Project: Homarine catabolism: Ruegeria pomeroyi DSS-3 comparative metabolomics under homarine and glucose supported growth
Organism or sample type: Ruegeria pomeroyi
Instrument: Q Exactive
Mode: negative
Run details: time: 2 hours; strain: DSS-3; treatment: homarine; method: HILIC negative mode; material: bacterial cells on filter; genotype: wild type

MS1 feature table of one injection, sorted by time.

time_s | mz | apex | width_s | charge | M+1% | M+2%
206 | 61.0165 | 9.3e4 | 19 | - | - | -
206 | 174.0776 | 5.1e4 | 11 | - | - | -
206 | 123.0189 | 5.0e4 | 20 | - | - | -
206 | 171.1018 | 4.9e4 | 22 | - | - | -
206 | 191.0934 | 3.4e4 | 10 | - | - | -
206 | 122.0237 | 3.3e4 | 8 | - | - | -
207 | 71.0126 | 4.6e4 | 9 | - | - | -
207 | 337.3304 | 3.8e4 | 21 | - | - | -
207 | 87.0188 | 3.7e4 | 24 | - | - | -
208 | 103.0389 | 4.3e4 | 8 | - | - | -
208 | 188.9388 | 4.2e4 | 43 | - | - | -
208 | 183.0669 | 3.5e4 | 17 | - | - | -
210 | 214.0814 | 9.9e4 | 9 | - | - | -
211 | 226.9036 | 5.2e4 | 25 | - | - | -
211 | 155.9460 | 4.5e4 | 29 | - | - | -
211 | 123.0553 | 2.1e5 | 8 | - | - | -
211 | 67.0289 | 7.0e4 | 12 | - | - | -
211 | 162.0777 | 5.9e4 | 29 | - | - | -
211 | 146.0351 | 5.0e4 | 17 | - | - | -
211 | 98.0348 | 4.2e4 | 19 | - | - | -
211 | 97.0031 | 3.8e4 | 6 | - | - | -
211 | 141.0739 | 3.4e4 | 11 | - | - | -
212 | 145.0510 | 2.9e5 | 7 | - | - | -
212 | 73.0283 | 1.7e5 | 69 | - | - | -
212 | 159.0668 | 1.2e5 | 6 | - | - | -
212 | 169.0691 | 1.2e5 | 23 | - | - | -
212 | 189.0775 | 5.9e4 | 8 | - | - | -
212 | 160.0508 | 4.5e4 | 13 | - | - | -
213 | 121.0509 | 1.9e5 | 8 | - | - | -
213 | 107.0432 | 1.8e5 | 8 | - | - | -
213 | 66.0085 | 1.6e5 | 8 | - | - | -
213 | 171.0668 | 1.4e5 | 15 | - | - | -
213 | 107.0239 | 1.3e5 | 7 | - | - | -
213 | 138.0663 | 1.2e5 | 7 | - | - | -
213 | 122.0349 | 1.1e5 | 7 | - | - | -
213 | 186.0778 | 1.1e5 | 9 | - | - | -
213 | 76.9868 | 9.9e4 | 9 | - | - | -
213 | 173.0824 | 7.9e4 | 13 | - | - | -
213 | 172.0620 | 6.0e4 | 29 | - | - | -
213 | 140.0455 | 4.9e4 | 37 | - | - | -
213 | 116.0243 | 4.9e4 | 16 | - | - | -
213 | 161.0459 | 4.7e4 | 10 | - | - | -
214 | 96.0555 | 1.1e5 | 7 | - | - | -
214 | 113.0345 | 5.4e4 | 25 | - | - | -
214 | 187.0619 | 4.8e4 | 7 | - | - | -
214 | 184.0621 | 4.2e4 | 12 | - | - | -
214 | 202.0727 | 4.1e4 | 5 | - | - | -
214 | 138.0299 | 4.1e4 | 6 | - | - | -
214 | 203.0934 | 3.6e4 | 6 | - | - | -
215 | 265.1573 | 3.8e4 | 7 | - | - | -
216 | 357.0617 | 5.2e4 | 25 | - | - | -
216 | 61.0258 | 4.1e4 | 11 | - | - | -
217 | 115.0753 | 1.5e5 | 33 | - | - | -
217 | 269.2487 | 3.2e4 | 6 | - | - | -
218 | 168.9986 | 7.7e4 | 23 | - | - | -
218 | 160.9717 | 7.5e4 | 17 | - | - | -
218 | 103.0389 | 4.9e4 | 28 | - | - | -
218 | 114.0549 | 3.7e4 | 28 | - | - | -
219 | 61.0185 | 4.3e4 | 6 | - | - | -
219 | 150.0552 | 4.1e4 | 13 | - | - | -
220 | 248.0799 | 6.2e4 | 16 | - | - | -
220 | 206.0465 | 4.7e4 | 8 | - | - | -
221 | 71.0126 | 4.2e4 | 25 | - | - | -
222 | 168.0659 | 1.5e5 | 13 | - | - | -
222 | 150.9879 | 4.3e4 | 16 | - | - | -
222 | 94.0286 | 3.6e4 | 29 | - | - | -
222 | 152.0344 | 3.5e4 | 13 | - | - | -
223 | 61.0359 | 9.9e4 | 12 | - | - | -
223 | 135.9701 | 3.7e4 | 26 | - | - | -
223 | 164.0345 | 3.4e4 | 12 | - | - | -
223 | 188.0022 | 3.4e4 | 7 | - | - | -
225 | 165.0190 | 3.6e4 | 31 | - | - | -
226 | 88.0028 | 9.5e4 | 37 | - | - | -
226 | 157.0862 | 3.9e4 | 14 | - | - | -
227 | 112.0392 | 1.1e5 | 21 | - | - | -
227 | 87.0076 | 1.1e5 | 26 | - | - | -
227 | 87.0188 | 4.3e4 | 24 | - | - | -
228 | 84.9500 | 2.3e5 | 10 | - | - | -
228 | 98.0348 | 4.5e4 | 16 | - | - | -
228 | 146.0350 | 3.8e4 | 18 | - | - | -
229 | 206.1626 | 5.0e4 | 69 | - | - | -
229 | 119.0603 | 4.9e4 | 8 | - | - | -
229 | 156.9956 | 3.4e4 | 16 | - | - | -
229 | 61.0095 | 3.1e4 | 9 | - | - | -
230 | 78.9177 | 3.5e4 | 15 | - | - | -
231 | 155.0011 | 5.5e4 | 14 | - | - | -
231 | 206.0464 | 4.4e4 | 13 | - | - | -
231 | 160.0508 | 4.1e4 | 26 | - | - | -
231 | 200.0937 | 3.3e4 | 8 | - | - | -
232 | 226.8983 | 4.4e4 | 45 | - | - | -
233 | 61.0156 | 6.4e4 | 8 | - | - | -
233 | 68.9945 | 3.9e4 | 6 | - | - | -
233 | 161.0460 | 3.2e4 | 11 | - | - | -
234 | 232.9244 | 1.2e5 | 41 | - | - | -
234 | 134.0462 | 5.7e4 | 36 | - | - | -
234 | 146.0239 | 5.0e4 | 24 | - | - | -
234 | 474.2859 | 4.5e4 | 94 | - | - | -
234 | 84.0272 | 4.1e4 | 12 | - | - | -
235 | 115.0389 | 1.2e5 | 32 | - | - | -
235 | 80.9156 | 4.9e4 | 9 | - | - | -
236 | 163.0756 | 8.7e4 | 8 | - | - | -
238 | 112.9844 | 1.7e5 | 33 | - | - | -
238 | 140.0094 | 4.8e4 | 14 | - | - | -
238 | 148.1122 | 4.5e4 | 12 | - | - | -
238 | 61.0038 | 4.4e4 | 12 | - | - | -
238 | 99.9246 | 3.1e4 | 8 | - | - | -
239 | 173.9567 | 1.0e5 | 97 | - | - | -
239 | 194.0756 | 7.5e4 | 33 | - | - | -
239 | 155.9460 | 4.6e4 | 21 | - | - | -
240 | 76.9868 | 9.9e4 | 10 | - | - | -
240 | 100.0028 | 3.1e4 | 10 | - | - | -
241 | 173.0824 | 8.7e4 | 9 | - | - | -
241 | 108.9951 | 5.0e4 | 140 | - | - | -
242 | 133.0509 | 1.8e5 | 9 | - | - | -
242 | 111.0188 | 1.7e5 | 14 | - | - | -
242 | 186.0777 | 1.7e5 | 5 | - | - | -
242 | 123.0553 | 1.6e5 | 12 | - | - | -
242 | 157.0510 | 1.4e5 | 9 | - | - | -
242 | 131.0353 | 1.4e5 | 11 | - | - | -
242 | 122.0349 | 1.4e5 | 9 | - | - | -
242 | 159.0667 | 1.4e5 | 14 | - | - | -
242 | 149.0460 | 9.3e4 | 7 | - | - | -
242 | 134.0714 | 8.0e4 | 16 | - | - | -
242 | 177.0773 | 7.4e4 | 16 | - | - | -
242 | 165.0773 | 5.7e4 | 12 | - | - | -
242 | 190.0729 | 5.2e4 | 10 | - | - | -
242 | 139.0503 | 4.0e4 | 9 | - | - | -
242 | 162.9592 | 3.6e4 | 20 | - | - | -
242 | 174.0777 | 3.5e4 | 7 | - | - | -
244 | 82.0479 | 9.0e4 | 224 | - | - | -
244 | 192.0521 | 6.7e4 | 16 | - | - | -
244 | 89.0133 | 3.3e4 | 9 | - | - | -
244 | 241.2171 | 3.2e4 | 39 | - | - | -
245 | 72.9919 | 5.6e4 | 40 | - | - | -
245 | 258.9211 | 4.7e4 | 40 | - | - | -
246 | 310.9021 | 5.6e4 | 50 | - | - | -
246 | 173.0458 | 4.0e4 | 36 | - | - | -
246 | 85.9984 | 3.7e4 | 14 | - | - | -
246 | 116.0342 | 3.7e4 | 15 | - | - | -
246 | 187.0619 | 3.2e4 | 12 | - | - | -
247 | 238.1276 | 5.5e4 | 118 | - | - | -
247 | 208.9341 | 3.3e4 | 7 | - | - | -
247 | 161.0825 | 6.0e4 | 26 | - | - | -
247 | 170.9961 | 5.5e4 | 149 | - | - | -
247 | 185.0821 | 5.0e4 | 8 | - | - | -
247 | 162.0778 | 4.9e4 | 14 | - | - | -
247 | 135.0554 | 3.4e4 | 17 | - | - | -
248 | 61.0159 | 7.2e4 | 26 | - | - | -
248 | 272.8833 | 4.9e4 | 62 | - | - | -
249 | 114.9351 | 4.2e4 | 17 | - | - | -
249 | 85.0395 | 4.2e4 | 69 | - | - | -
249 | 171.1018 | 3.7e4 | 22 | - | - | -
250 | 156.9957 | 5.8e4 | 14 | - | - | -
250 | 292.8916 | 5.2e4 | 8 | - | - | -
250 | 115.0025 | 4.2e4 | 99 | - | - | -
251 | 174.9540 | 6.9e4 | 41 | - | - | -
252 | 68.9945 | 3.1e4 | 8 | - | - | -
253 | 136.0506 | 1.7e5 | 5 | - | - | -
253 | 61.0168 | 6.8e4 | 7 | - | - | -
253 | 234.9321 | 5.3e4 | 9 | - | - | -
253 | 152.0457 | 4.5e4 | 15 | - | - | -
253 | 164.0345 | 4.2e4 | 34 | - | - | -
253 | 94.0286 | 3.9e4 | 32 | - | - | -
253 | 98.0348 | 3.7e4 | 18 | - | - | -
253 | 337.3305 | 3.3e4 | 33 | - | - | -
254 | 78.9177 | 4.3e4 | 13 | - | - | -
255 | 114.9337 | 3.7e4 | 43 | - | - | -
256 | 101.0232 | 2.0e5 | 41 | - | - | -
256 | 61.0269 | 4.9e4 | 8 | - | - | -
256 | 155.9461 | 3.9e4 | 23 | - | - | -
256 | 129.0296 | 3.3e4 | 10 | - | - | -
258 | 194.9393 | 1.1e5 | 60 | - | - | -
258 | 129.0183 | 4.8e4 | 42 | - | - | -
259 | 135.9700 | 3.8e4 | 8 | - | - | -
260 | 236.1245 | 3.6e4 | 13 | - | - | -
260 | 173.0460 | 3.2e4 | 7 | - | - | -
261 | 88.0028 | 1.0e5 | 128 | - | - | -
261 | 121.0032 | 3.4e4 | 20 | - | - | -
262 | 61.0141 | 4.9e4 | 33 | - | - | -
262 | 105.9348 | 3.5e4 | 8 | - | - | -
263 | 119.0604 | 4.4e4 | 11 | - | - | -
263 | 190.0729 | 4.3e4 | 7 | - | - | -
263 | 61.0268 | 4.2e4 | 10 | - | - | -
263 | 210.0783 | 3.2e4 | 11 | - | - | -
264 | 336.8988 | 3.2e4 | 10 | - | - | -
264 | 110.0348 | 1.9e5 | 5 | - | - | -
264 | 171.0668 | 1.3e5 | 8 | - | - | -
264 | 163.0617 | 1.2e5 | 7 | - | - | -
264 | 107.0239 | 1.2e5 | 8 | - | - | -
264 | 149.0459 | 6.3e4 | 8 | - | - | -
264 | 116.0244 | 4.8e4 | 9 | - | - | -
264 | 119.0239 | 4.2e4 | 9 | - | - | -
264 | 185.0823 | 3.4e4 | 9 | - | - | -
264 | 187.0616 | 3.1e4 | 6 | - | - | -
265 | 76.9868 | 9.1e4 | 8 | - | - | -
265 | 98.0348 | 4.9e4 | 10 | - | - | -
265 | 140.0455 | 4.2e4 | 10 | - | - | -
265 | 61.0140 | 4.2e4 | 10 | - | - | -
266 | 206.0464 | 4.4e4 | 26 | - | - | -
266 | 283.6297 | 3.5e4 | 42 | - | - | -
266 | 185.0029 | 3.1e4 | 7 | - | - | -
268 | 126.9039 | 8.8e4 | 4 | - | - | -
268 | 226.8919 | 4.2e4 | 26 | - | - | -
268 | 71.0126 | 3.9e4 | 9 | - | - | -
268 | 292.8916 | 3.2e4 | 13 | - | - | -
269 | 285.2708 | 3.5e4 | 8 | - | - | -
269 | 127.0502 | 3.4e4 | 16 | - | - | -
271 | 214.0813 | 1.1e5 | 24 | - | - | -
273 | 121.0509 | 2.0e5 | 8 | - | - | -
273 | 66.0085 | 1.5e5 | 7 | - | - | -
273 | 161.0461 | 5.4e4 | 8 | - | - | -
273 | 84.0191 | 4.7e4 | 11 | - | - | -
273 | 150.0300 | 3.7e4 | 13 | - | - | -
275 | 61.0359 | 9.4e4 | 52 | - | - | -
275 | 162.0778 | 6.6e4 | 7 | - | - | -
275 | 146.0238 | 5.3e4 | 34 | - | - | -
277 | 313.9311 | 1.1e5 | 22 | - | - | -
278 | 172.0620 | 5.9e4 | 15 | - | - | -
278 | 202.0729 | 4.1e4 | 10 | - | - | -
278 | 277.1445 | 4.0e4 | 8 | - | - | -
279 | 235.9533 | 2.2e5 | 19 | - | - | -
279 | 61.0154 | 8.1e4 | 35 | - | - | -
279 | 126.9039 | 2.3e5 | 18 | - | - | -
279 | 261.0963 | 1.8e5 | 44 | - | - | -
279 | 129.0546 | 4.4e4 | 55 | - | - | -
279 | 210.9455 | 3.6e4 | 6 | - | - | -
280 | 157.0860 | 3.1e4 | 7 | - | - | -
281 | 147.9620 | 1.7e5 | 17 | - | - | -
281 | 71.0126 | 3.7e4 | 8 | - | - | -
282 | 135.0966 | 9.0e4 | 27 | - | - | -
282 | 61.0260 | 4.8e4 | 34 | - | - | -
282 | 85.9984 | 4.6e4 | 33 | - | - | -
282 | 107.0370 | 3.6e4 | 12 | - | - | -
283 | 63.9913 | 1.5e5 | 19 | - | - | -
283 | 207.0658 | 5.9e4 | 19 | - | - | -
283 | 355.1878 | 4.6e4 | 16 | - | - | -
284 | 273.0763 | 6.6e4 | 17 | - | - | -
284 | 124.9830 | 4.7e4 | 9 | - | - | -
285 | 209.9486 | 8.8e4 | 11 | - | - | -
285 | 236.9510 | 4.6e4 | 16 | - | - | -
286 | 214.0807 | 1.4e5 | 28 | - | - | -
287 | 142.0500 | 4.9e4 | 46 | - | - | -
288 | 61.0271 | 4.1e4 | 6 | - | - | -
289 | 180.0897 | 1.2e5 | 22 | - | - | -
289 | 281.2485 | 8.2e4 | 10 | - | - | -
289 | 123.8925 | 3.6e4 | 23 | - | - | -
290 | 61.0167 | 8.5e4 | 15 | - | - | -
290 | 61.0165 | 1.0e5 | 5 | - | - | -
290 | 226.8868 | 4.9e4 | 26 | - | - | -
290 | 165.0192 | 3.4e4 | 10 | - | - | -
292 | 180.0935 | 1.7e5 | 35 | - | - | -
292 | 115.0753 | 1.6e5 | 189 | - | - | -
292 | 312.0951 | 1.1e5 | 23 | - | - | -
292 | 178.0805 | 9.1e4 | 33 | - | - | -
292 | 76.9868 | 8.9e4 | 13 | - | - | -
292 | 159.0668 | 1.5e5 | 18 | - | - | -
292 | 162.0665 | 1.1e5 | 17 | - | - | -
292 | 189.0774 | 6.9e4 | 57 | - | - | -
292 | 161.0824 | 6.0e4 | 12 | - | - | -
292 | 107.0370 | 5.1e4 | 21 | - | - | -
293 | 107.0239 | 1.4e5 | 6 | - | - | -
293 | 76.0109 | 5.7e4 | 54 | - | - | -
293 | 118.0036 | 3.8e4 | 15 | - | - | -
294 | 130.0399 | 2.7e5 | 6 | - | - | -
294 | 131.0353 | 2.6e5 | 6 | - | - | -
294 | 121.0508 | 2.6e5 | 16 | - | - | -
294 | 133.0509 | 2.4e5 | 7 | - | - | -
294 | 134.0350 | 2.4e5 | 18 | - | - | -
294 | 148.0507 | 2.4e5 | 7 | - | - | -
294 | 157.0511 | 2.2e5 | 7 | - | - | -
294 | 171.0668 | 2.1e5 | 6 | - | - | -
294 | 118.0399 | 2.1e5 | 11 | - | - | -
294 | 123.0553 | 1.9e5 | 25 | - | - | -
294 | 186.0778 | 1.6e5 | 7 | - | - | -
294 | 144.0557 | 1.3e5 | 8 | - | - | -
294 | 135.0666 | 1.2e5 | 5 | - | - | -
294 | 90.0085 | 1.2e5 | 7 | - | - | -
294 | 173.0824 | 1.2e5 | 5 | - | - | -
294 | 93.0082 | 1.1e5 | 19 | - | - | -
294 | 198.0779 | 1.1e5 | 6 | - | - | -
294 | 108.0555 | 1.1e5 | 14 | - | - | -
294 | 172.0620 | 1.0e5 | 5 | - | - | -
294 | 146.0713 | 9.1e4 | 7 | - | - | -
294 | 162.0777 | 8.7e4 | 14 | - | - | -
294 | 190.0729 | 7.8e4 | 9 | - | - | -
294 | 119.0604 | 6.9e4 | 6 | - | - | -
294 | 202.0728 | 6.6e4 | 13 | - | - | -
294 | 133.0397 | 5.7e4 | 9 | - | - | -
294 | 119.0239 | 5.5e4 | 9 | - | - | -
294 | 146.0350 | 5.3e4 | 11 | - | - | -
294 | 350.0718 | 4.8e4 | 21 | - | - | -
294 | 160.0508 | 4.7e4 | 14 | - | - | -
294 | 150.0298 | 4.6e4 | 10 | - | - | -
294 | 164.0821 | 4.2e4 | 14 | - | - | -
294 | 210.0780 | 3.7e4 | 14 | - | - | -
295 | 115.0025 | 4.3e4 | 27 | - | - | -
295 | 149.0759 | 4.2e4 | 11 | - | - | -
295 | 140.9851 | 3.1e4 | 6 | - | - | -
296 | 266.0895 | 2.8e5 | 28 | - | - | -
296 | 135.0433 | 8.7e4 | 22 | - | - | -
296 | 123.0189 | 3.4e4 | 8 | - | - | -
297 | 161.0459 | 6.2e4 | 12 | - | - | -
297 | 121.0031 | 3.5e4 | 9 | - | - | -
298 | 288.0715 | 1.0e5 | 24 | - | - | -
299 | 110.0348 | 2.0e5 | 14 | - | - | -
299 | 163.0617 | 1.8e5 | 11 | - | - | -
299 | 111.0552 | 1.5e5 | 8 | - | - | -
299 | 147.0667 | 1.4e5 | 8 | - | - | -
299 | 69.0082 | 1.2e5 | 8 | - | - | -
299 | 134.0713 | 1.2e5 | 6 | - | - | -
299 | 177.0774 | 1.2e5 | 10 | - | - | -
299 | 96.0555 | 1.1e5 | 5 | - | - | -
299 | 149.0459 | 1.0e5 | 11 | - | - | -
299 | 61.0168 | 8.6e4 | 6 | - | - | -
299 | 121.0397 | 7.4e4 | 7 | - | - | -
299 | 173.0459 | 6.4e4 | 4 | - | - | -
299 | 164.0457 | 5.7e4 | 33 | - | - | -
299 | 165.0773 | 5.3e4 | 13 | - | - | -
299 | 200.0937 | 5.3e4 | 7 | - | - | -
299 | 85.0395 | 5.2e4 | 25 | - | - | -
299 | 135.0303 | 5.0e4 | 5 | - | - | -
299 | 474.2860 | 4.6e4 | 93 | - | - | -
299 | 174.0777 | 4.6e4 | 12 | - | - | -
299 | 127.0503 | 3.8e4 | 13 | - | - | -
299 | 110.0236 | 3.3e4 | 8 | - | - | -
300 | 164.0647 | 1.3e5 | 35 | - | - | -
300 | 533.1862 | 7.2e4 | 17 | - | - | -
300 | 78.9177 | 3.9e4 | 22 | - | - | -
300 | 138.0299 | 3.5e4 | 12 | - | - | -
300 | 110.0428 | 3.3e4 | 4 | - | - | -
303 | 61.0031 | 6.9e4 | 18 | - | - | -
303 | 85.9984 | 4.1e4 | 9 | - | - | -
303 | 135.9700 | 3.8e4 | 6 | - | - | -
305 | 404.0334 | 4.9e4 | 18 | - | - | -
305 | 328.0640 | 4.0e4 | 8 | - | - | -
306 | 105.0446 | 1.4e5 | 7 | - | - | -
306 | 80.9156 | 4.2e4 | 6 | - | - | -
306 | 123.0189 | 3.2e4 | 16 | - | - | -
307 | 272.8831 | 4.5e4 | 9 | - | - | -
308 | 206.1625 | 3.6e4 | 22 | - | - | -
308 | 226.8822 | 4.7e4 | 40 | - | - | -
308 | 171.1018 | 3.9e4 | 15 | - | - | -
309 | 138.0663 | 1.2e5 | 8 | - | - | -
309 | 173.0824 | 9.6e4 | 11 | - | - | -
309 | 161.0824 | 4.7e4 | 11 | - | - | -
309 | 164.0345 | 4.5e4 | 31 | - | - | -
309 | 165.0190 | 3.5e4 | 11 | - | - | -
310 | 93.0001 | 4.7e4 | 26 | - | - | -
310 | 85.9984 | 4.2e4 | 45 | - | - | -
310 | 139.0503 | 4.0e4 | 11 | - | - | -
311 | 214.0803 | 1.3e5 | 15 | - | - | -
311 | 61.0264 | 6.3e4 | 32 | - | - | -
312 | 195.9054 | 4.6e4 | 39 | - | - | -
312 | 206.0466 | 3.5e4 | 8 | - | - | -
313 | 210.0589 | 1.1e5 | 18 | - | - | -
313 | 241.2171 | 4.4e4 | 13 | - | - | -
313 | 116.0243 | 3.5e4 | 15 | - | - | -
313 | 219.1749 | 3.3e4 | 11 | - | - | -
314 | 80.9156 | 4.8e4 | 10 | - | - | -
314 | 126.9040 | 3.2e4 | 7 | - | - | -
315 | 96.9763 | 2.8e5 | 274 | - | - | -
315 | 117.9276 | 6.9e4 | 35 | - | - | -
315 | 80.0106 | 6.4e4 | 67 | - | - | -
315 | 162.9591 | 4.4e4 | 4 | - | - | -
315 | 156.9432 | 3.6e4 | 7 | - | - | -
316 | 310.9020 | 6.7e4 | 24 | - | - | -
316 | 258.9211 | 4.3e4 | 37 | - | - | -
316 | 146.0238 | 3.9e4 | 20 | - | - | -
316 | 165.0774 | 3.8e4 | 8 | - | - | -
316 | 121.0032 | 3.6e4 | 9 | - | - | -
317 | 61.0138 | 6.4e4 | 12 | - | - | -
317 | 123.9009 | 5.5e4 | 64 | - | - | -
317 | 294.1794 | 4.9e4 | 10 | - | - | -
317 | 114.9337 | 3.5e4 | 29 | - | - | -
318 | 248.9731 | 1.3e5 | 126 | - | - | -
318 | 173.0458 | 3.9e4 | 6 | - | - | -
318 | 94.0286 | 3.6e4 | 23 | - | - | -
318 | 87.0188 | 3.6e4 | 33 | - | - | -
319 | 292.8917 | 4.1e4 | 12 | - | - | -
319 | 82.9597 | 3.9e4 | 22 | - | - | -
320 | 61.0169 | 6.7e4 | 10 | - | - | -
320 | 155.9460 | 4.3e4 | 55 | - | - | -
320 | 122.9665 | 3.8e4 | 42 | - | - | -
320 | 129.0547 | 3.5e4 | 10 | - | - | -
321 | 194.9053 | 2.3e5 | 58 | - | - | -
321 | 93.0334 | 1.9e5 | 307 | - | - | -
321 | 236.1244 | 4.1e4 | 10 | - | - | -
321 | 250.1447 | 3.6e4 | 8 | - | - | -
322 | 105.9348 | 3.7e4 | 46 | - | - | -
323 | 61.0143 | 7.3e4 | 10 | - | - | -
323 | 234.9322 | 3.2e4 | 19 | - | - | -
324 | 61.0010 | 1.8e5 | 8 | - | - | -
324 | 160.0508 | 3.7e4 | 14 | - | - | -
325 | 228.0696 | 3.7e4 | 14 | - | - | -
326 | 214.0801 | 1.3e5 | 92 | - | - | -
326 | 61.0360 | 9.2e4 | 25 | - | - | -
326 | 292.8917 | 5.2e4 | 14 | - | - | -
326 | 265.1573 | 4.4e4 | 20 | - | - | -
326 | 72.9919 | 3.6e4 | 8 | - | - | -
328 | 95.9829 | 6.9e4 | 34 | - | - | -
